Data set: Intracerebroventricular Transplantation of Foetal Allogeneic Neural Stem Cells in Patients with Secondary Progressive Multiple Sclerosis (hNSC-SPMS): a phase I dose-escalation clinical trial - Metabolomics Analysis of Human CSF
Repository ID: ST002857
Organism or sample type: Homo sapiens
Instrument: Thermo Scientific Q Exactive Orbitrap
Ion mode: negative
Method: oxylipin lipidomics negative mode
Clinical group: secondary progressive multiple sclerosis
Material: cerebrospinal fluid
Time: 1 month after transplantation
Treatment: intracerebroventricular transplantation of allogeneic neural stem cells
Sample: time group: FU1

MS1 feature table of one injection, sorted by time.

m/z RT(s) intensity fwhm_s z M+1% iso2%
125.899 2 2.0e4 8 - - -
230.955 2 2.1e4 12 - - -
283.930 4 2.0e4 3 - - -
680.057 5 2.2e4 13 - - -
339.919 7 1.8e4 5 - - -
447.082 7 1.9e4 2 - - -
171.933 7 1.8e4 4 - - -
200.093 8 1.9e4 14 - - -
183.066 8 1.9e4 3 - - -
173.071 8 2.2e4 6 - - -
300.005 9 2.0e4 5 - - -
297.901 9 1.8e4 4 - - -
223.375 9 2.1e4 3 - - -
169.086 9 2.1e4 5 - - -
131.043 9 2.0e4 4 - - -
201.113 9 2.0e4 4 - - -
208.953 9 1.9e4 3 - - -
239.444 10 1.8e4 3 - - -
447.083 10 2.2e4 10 - - -
262.014 10 1.8e4 2 - - -
271.228 11 2.4e4 18 - - -
263.115 11 1.9e4 6 - - -
194.905 11 1.8e4 6 - - -
732.177 12 2.0e4 6 - - -
227.094 12 1.8e4 6 - - -
250.120 13 2.1e4 13 - - -
196.072 13 1.8e4 4 - - -
176.046 14 1.9e4 2 - - -
275.906 14 1.9e4 4 - - -
172.097 15 1.9e4 5 - - -
201.113 15 2.0e4 6 - - -
261.851 15 1.9e4 8 - - -
250.156 16 1.8e4 6 - - -
180.114 16 2.1e4 12 - - -
105.935 16 1.8e4 9 - - -
223.375 17 2.1e4 3 - - -
177.103 17 2.3e4 4 - - -
198.113 17 1.8e4 14 - - -
300.005 17 1.8e4 4 - - -
146.922 18 1.2e5 5 - - -
252.997 18 2.2e4 7 - - -
207.125 18 2.0e4 10 - - -
200.082 19 2.1e4 21 - - -
258.136 19 1.9e4 3 - - -
237.136 19 1.8e4 2 - - -
226.120 19 1.8e4 2 - - -
237.099 20 3.0e4 28 - - -
256.120 20 2.5e4 13 - - -
201.088 20 1.9e4 3 - - -
272.116 21 2.4e4 10 - - -
248.115 21 2.1e4 3 - - -
218.104 21 2.8e4 28 - - -
199.072 21 2.1e4 3 - - -
219.088 22 5.6e4 20 - - -
259.999 22 1.9e4 4 - - -
153.030 22 3.1e4 10 - - -
181.061 22 2.9e4 24 - - -
174.077 22 2.6e4 24 - - -
145.040 22 2.4e4 10 - - -
240.089 22 2.2e4 10 - - -
200.094 22 2.8e4 13 - - -
567.089 22 1.9e4 3 - - -
175.062 23 1.5e5 19 - - -
228.089 23 4.7e4 17 - - -
149.054 23 2.7e4 12 - - -
131.043 23 2.5e4 19 - - -
135.038 23 2.3e4 10 - - -
187.072 23 1.9e4 4 - - -
118.040 23 1.1e5 22 - - -
155.045 23 5.9e4 17 - - -
156.056 23 5.0e4 18 - - -
135.066 23 3.1e4 29 - - -
180.041 23 2.8e4 10 - - -
226.073 23 2.7e4 7 - - -
235.083 23 2.4e4 11 - - -
123.038 23 2.1e4 6 - - -
206.068 23 2.1e4 8 - - -
225.089 23 2.1e4 8 - - -
137.054 23 1.9e4 5 - - -
163.062 24 2.4e5 18 - - -
176.046 24 6.0e4 15 - - -
167.057 24 2.7e4 12 - - -
177.041 24 2.5e4 9 - - -
249.099 24 2.2e4 12 - - -
196.062 24 2.2e4 10 - - -
178.073 24 1.9e4 4 - - -
584.138 24 1.9e4 4 - - -
187.062 24 1.1e5 14 - - -
146.035 24 9.6e4 16 - - -
202.073 24 7.0e4 14 - - -
123.019 24 6.8e4 18 - - -
216.089 24 6.0e4 18 - - -
191.057 24 6.0e4 14 - - -
214.073 24 5.2e4 14 - - -
172.062 24 5.2e4 18 - - -
149.035 24 5.1e4 13 - - -
217.073 24 4.8e4 11 - - -
190.073 24 4.5e4 16 - - -
204.089 24 4.2e4 12 - - -
231.088 24 3.7e4 16 - - -
183.067 24 3.5e4 14 - - -
162.030 24 3.4e4 12 - - -
186.067 24 3.2e4 13 - - -
208.072 24 3.0e4 14 - - -
169.051 24 2.7e4 14 - - -
260.115 24 2.7e4 17 - - -
258.100 24 2.6e4 9 - - -
162.078 24 2.5e4 10 - - -
221.068 24 2.4e4 6 - - -
176.057 24 2.3e4 7 - - -
161.035 24 2.0e4 5 - - -
134.035 24 3.0e5 19 - - -
136.051 24 2.9e5 19 - - -
145.051 24 1.8e5 20 - - -
107.035 24 1.5e5 18 - - -
137.035 24 1.3e5 18 - - -
157.051 24 1.3e5 20 - - -
160.051 24 1.3e5 17 - - -
171.067 24 1.3e5 19 - - -
133.051 24 1.2e5 19 - - -
189.078 24 1.2e5 22 - - -
152.046 24 1.1e5 15 - - -
164.046 24 1.1e5 17 - - -
140.045 24 1.1e5 13 - - -
119.024 24 1.1e5 19 - - -
166.061 24 1.1e5 19 - - -
111.019 24 1.0e5 17 - - -
178.061 24 9.1e4 18 - - -
201.078 24 8.1e4 19 - - -
193.072 24 7.4e4 13 - - -
173.046 24 7.4e4 12 - - -
150.030 24 7.0e4 13 - - -
205.073 24 6.9e4 13 - - -
141.029 24 6.6e4 11 - - -
138.030 24 6.4e4 17 - - -
186.078 24 6.0e4 19 - - -
190.062 24 4.8e4 18 - - -
158.035 24 4.8e4 17 - - -
199.062 24 4.8e4 12 - - -
203.057 24 4.7e4 12 - - -
151.062 24 4.4e4 21 - - -
182.056 24 4.1e4 13 - - -
232.084 24 4.0e4 10 - - -
213.078 24 3.9e4 19 - - -
137.046 24 3.8e4 20 - - -
194.056 24 3.7e4 11 - - -
167.045 24 3.6e4 13 - - -
244.084 24 3.3e4 10 - - -
246.100 24 3.1e4 14 - - -
143.035 24 3.1e4 12 - - -
220.084 24 3.1e4 9 - - -
129.029 24 3.0e4 20 - - -
181.072 24 2.9e4 12 - - -
196.072 24 2.9e4 16 - - -
159.030 24 2.8e4 12 - - -
147.030 24 2.8e4 11 - - -
200.057 24 2.8e4 9 - - -
209.067 24 2.7e4 10 - - -
210.078 24 2.7e4 12 - - -
212.094 24 2.7e4 13 - - -
135.030 24 2.6e4 8 - - -
218.068 24 2.6e4 10 - - -
242.105 24 2.6e4 13 - - -
234.100 24 2.6e4 10 - - -
132.019 24 2.4e4 9 - - -
189.041 24 2.4e4 7 - - -
431.123 24 2.3e4 8 - - -
126.019 24 2.3e4 8 - - -
139.061 24 2.3e4 10 - - -
155.035 24 2.2e4 10 - - -
230.068 24 2.2e4 6 - - -
140.034 24 2.2e4 16 - - -
202.062 24 2.2e4 7 - - -
163.941 24 2.1e4 3 - - -
188.046 24 2.1e4 4 - - -
243.089 24 2.0e4 4 - - -
201.088 24 2.0e4 5 - - -
187.928 24 1.9e4 10 - - -
119.034 25 2.0e5 13 - - -
135.019 25 4.1e4 12 - - -
104.042 25 3.9e4 16 - - -
188.057 25 3.5e4 12 - - -
168.041 25 3.2e4 12 - - -
170.056 25 2.7e4 10 - - -
160.062 25 2.6e4 11 - - -
205.962 25 2.5e4 22 - - -
184.072 25 2.2e4 11 - - -
207.052 25 1.9e4 2 - - -
169.086 25 1.9e4 5 - - -
126.030 26 5.9e4 18 - - -
213.088 26 2.7e4 15 - - -
255.100 26 2.4e4 9 - - -
135.029 26 2.3e4 6 - - -
223.083 26 2.1e4 9 - - -
199.072 26 2.0e4 6 - - -
142.040 26 5.1e4 19 - - -
163.050 26 3.7e4 18 - - -
108.055 26 2.9e4 31 - - -
184.062 26 2.8e4 12 - - -
143.938 26 2.2e4 11 - - -
